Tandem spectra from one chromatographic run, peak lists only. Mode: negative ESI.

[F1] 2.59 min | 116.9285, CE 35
strong (>30%): 99.9251 116.9278

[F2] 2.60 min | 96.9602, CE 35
strong (>30%): 78.9585 79.9568 96.9595

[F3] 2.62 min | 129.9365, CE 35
strong (>30%): 61.9879 88.0397
medium (5-30%): 63.9951
weak (<5%): 108.9723

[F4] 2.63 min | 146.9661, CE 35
strong (>30%): 61.9878 102.9312
medium (5-30%): 55.9638 70.0140 71.0397 87.0082 100.9251 100.9334 102.9481 104.8609

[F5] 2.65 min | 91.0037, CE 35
strong (>30%): 55.9625 69.0963 72.8951

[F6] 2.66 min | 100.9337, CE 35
strong (>30%): 52.8546 62.5939 82.9914 89.4022

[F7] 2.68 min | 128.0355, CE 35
strong (>30%): 128.0345
medium (5-30%): 52.6980 56.1782 57.0923 83.1167 97.5989

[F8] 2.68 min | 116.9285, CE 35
strong (>30%): 99.9251 116.9278

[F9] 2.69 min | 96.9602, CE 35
strong (>30%): 78.9585 79.9568 96.9595

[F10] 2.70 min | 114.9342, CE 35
strong (>30%): 71.0133 97.9307 114.9334
medium (5-30%): 71.9929 90.0188
weak (<5%): 58.9199

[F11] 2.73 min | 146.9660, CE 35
strong (>30%): 61.9878 102.9313
medium (5-30%): 100.0714 100.9251 102.9371 102.9482 117.9722 142.1176

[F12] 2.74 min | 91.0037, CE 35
strong (>30%): 54.3080 60.4043 61.1105 61.1732 61.2123 70.0348 78.1619

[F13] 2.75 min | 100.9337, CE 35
strong (>30%): 71.3503 91.6528

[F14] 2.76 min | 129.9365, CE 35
strong (>30%): 61.9878 88.0398
medium (5-30%): 66.0628 90.0292

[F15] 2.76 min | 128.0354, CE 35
strong (>30%): 128.0347
medium (5-30%): 50.9994 52.6308 58.4495 63.4130 64.3904 72.8249 73.6606 75.4329 78.7262 85.2557 85.7152

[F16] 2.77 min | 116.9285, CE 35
strong (>30%): 99.9252 116.9278

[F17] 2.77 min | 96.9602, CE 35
strong (>30%): 78.9585 79.9568 96.9595

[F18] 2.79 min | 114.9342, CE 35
strong (>30%): 71.0133 97.9307 114.9334
medium (5-30%): 56.0588 59.9084 61.8875 64.0287
weak (<5%): 51.8949

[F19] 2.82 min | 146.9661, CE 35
strong (>30%): 61.9879 102.9313
medium (5-30%): 74.0079 84.0867 89.0239 100.9251 102.9480 139.8496

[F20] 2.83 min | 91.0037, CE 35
strong (>30%): 55.7544 56.5354 56.8464 70.3218 72.9925 80.6988 80.8517

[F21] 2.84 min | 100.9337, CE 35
strong (>30%): 83.9856 93.9311 96.1214

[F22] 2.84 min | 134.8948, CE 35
strong (>30%): 92.0248 134.8938
medium (5-30%): 89.0237 99.9251
weak (<5%): 120.1615

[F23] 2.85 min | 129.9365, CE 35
strong (>30%): 61.9878 88.0398
medium (5-30%): 51.0620 93.9062

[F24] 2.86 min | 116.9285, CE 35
strong (>30%): 99.9251 116.9278

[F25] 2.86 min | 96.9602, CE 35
strong (>30%): 78.9585 79.9568 96.9595

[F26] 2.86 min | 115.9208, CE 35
strong (>30%): 99.9251 115.9200
weak (<5%): 98.0239

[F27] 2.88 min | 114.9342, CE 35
strong (>30%): 97.9307 114.9333
medium (5-30%): 71.0132 73.9231

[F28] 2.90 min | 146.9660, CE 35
strong (>30%): 61.9879 102.9314
medium (5-30%): 64.9299 83.0818 89.0237 95.0026 100.9331 102.9370 102.9478

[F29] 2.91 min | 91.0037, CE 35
strong (>30%): 52.5450 56.0897 56.5571 59.9908 63.1074 63.2341 64.3753 71.3127 80.3604

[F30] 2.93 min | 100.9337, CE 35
strong (>30%): 56.6355 63.4539 72.7823 74.7100 77.4230

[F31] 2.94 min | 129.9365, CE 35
strong (>30%): 61.9878 88.0398
medium (5-30%): 52.7718 57.6449 58.6097 68.6095 68.7168 74.3485 104.6383 114.5141

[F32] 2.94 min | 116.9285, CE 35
strong (>30%): 99.9252 116.9278

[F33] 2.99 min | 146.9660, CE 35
strong (>30%): 61.9878 102.9313
medium (5-30%): 100.9328 101.9232 102.9370 102.9477 118.9653

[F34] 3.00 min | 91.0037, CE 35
strong (>30%): 55.8655 64.4243 70.0251

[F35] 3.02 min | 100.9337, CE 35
strong (>30%): 60.5222 70.5002 72.6646 77.2612 86.9279 91.1273 95.2812

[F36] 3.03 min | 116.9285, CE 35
strong (>30%): 99.9251 116.9278

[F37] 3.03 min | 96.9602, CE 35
strong (>30%): 78.9584 79.9568 96.9595

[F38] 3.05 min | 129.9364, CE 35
strong (>30%): 61.9878 88.0397
medium (5-30%): 50.0210

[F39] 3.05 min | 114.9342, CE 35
strong (>30%): 97.9307 114.9333
medium (5-30%): 56.9134 56.9150 71.0131

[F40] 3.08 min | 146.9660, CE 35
strong (>30%): 61.9878 102.9314
medium (5-30%): 51.0054 58.0036 89.0238 102.9369 108.1084 141.0629

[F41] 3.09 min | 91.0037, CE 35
strong (>30%): 53.2833 74.8153 76.9653

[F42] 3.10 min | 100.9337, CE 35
strong (>30%): 61.2879 71.2174 75.9157 79.0645 79.8073 89.5315

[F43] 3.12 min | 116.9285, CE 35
strong (>30%): 99.9252 116.9278

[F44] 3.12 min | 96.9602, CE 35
strong (>30%): 78.9585 79.9568 96.9595

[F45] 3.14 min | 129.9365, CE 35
strong (>30%): 61.9878 88.0397
medium (5-30%): 95.9356 103.8857

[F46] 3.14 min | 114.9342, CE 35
strong (>30%): 97.9307 114.9333
medium (5-30%): 51.9115 55.4044 74.1476 74.2068 74.5689 78.2997 78.3671 81.3574 89.4671 94.7051

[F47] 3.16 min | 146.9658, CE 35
strong (>30%): 61.9878 102.9314
medium (5-30%): 80.0937 82.9848 85.9484 90.9711 100.9250 102.9372 102.9480

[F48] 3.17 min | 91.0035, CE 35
strong (>30%): 72.2847 72.9925 75.5335 80.3025

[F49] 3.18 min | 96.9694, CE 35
strong (>30%): 78.9585 79.9568

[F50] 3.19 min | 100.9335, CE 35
strong (>30%): 56.8515 61.0344 63.1332 68.1247

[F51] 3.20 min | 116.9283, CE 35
strong (>30%): 99.9251 116.9277

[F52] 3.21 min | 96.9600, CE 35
strong (>30%): 78.9585 79.9568 96.9594

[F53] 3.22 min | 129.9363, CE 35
strong (>30%): 61.9879 88.0397
medium (5-30%): 85.9813 90.9498 99.9006

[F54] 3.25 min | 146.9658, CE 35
strong (>30%): 61.9878 102.9313
medium (5-30%): 54.9210 56.9070 58.0136

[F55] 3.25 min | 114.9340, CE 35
strong (>30%): 97.9307 114.9334
medium (5-30%): 54.0012 69.0745

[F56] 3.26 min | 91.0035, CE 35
strong (>30%): 61.1765 61.5364 74.9559 83.4458 86.5396

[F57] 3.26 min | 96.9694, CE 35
strong (>30%): 78.9585 79.9568

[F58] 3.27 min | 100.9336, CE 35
strong (>30%): 60.6070 70.0866 78.2030

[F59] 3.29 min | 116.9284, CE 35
strong (>30%): 99.9251 116.9277

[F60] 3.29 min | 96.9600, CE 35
strong (>30%): 78.9585 79.9568 96.9595

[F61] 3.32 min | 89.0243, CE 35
strong (>30%): 89.0238
weak (<5%): 87.0081

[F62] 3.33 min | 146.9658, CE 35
strong (>30%): 61.9878 102.9314
medium (5-30%): 64.0730 97.8884 102.9482

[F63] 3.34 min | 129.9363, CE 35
strong (>30%): 61.9878 88.0398
medium (5-30%): 97.9304

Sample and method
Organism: Homo sapiens
MS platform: Thermo Fusion Tribrid Orbitrap
Sample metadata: clinical group: ulcerative colitis; treatment: before FMT-AID; material: colon biopsy; factor: Pre-FMT; sample source: Biopsy; chromatography: Reversed phase; ACQUITY UPLC CSH C18 (100 x 1 mm, 1.7 um)
Title: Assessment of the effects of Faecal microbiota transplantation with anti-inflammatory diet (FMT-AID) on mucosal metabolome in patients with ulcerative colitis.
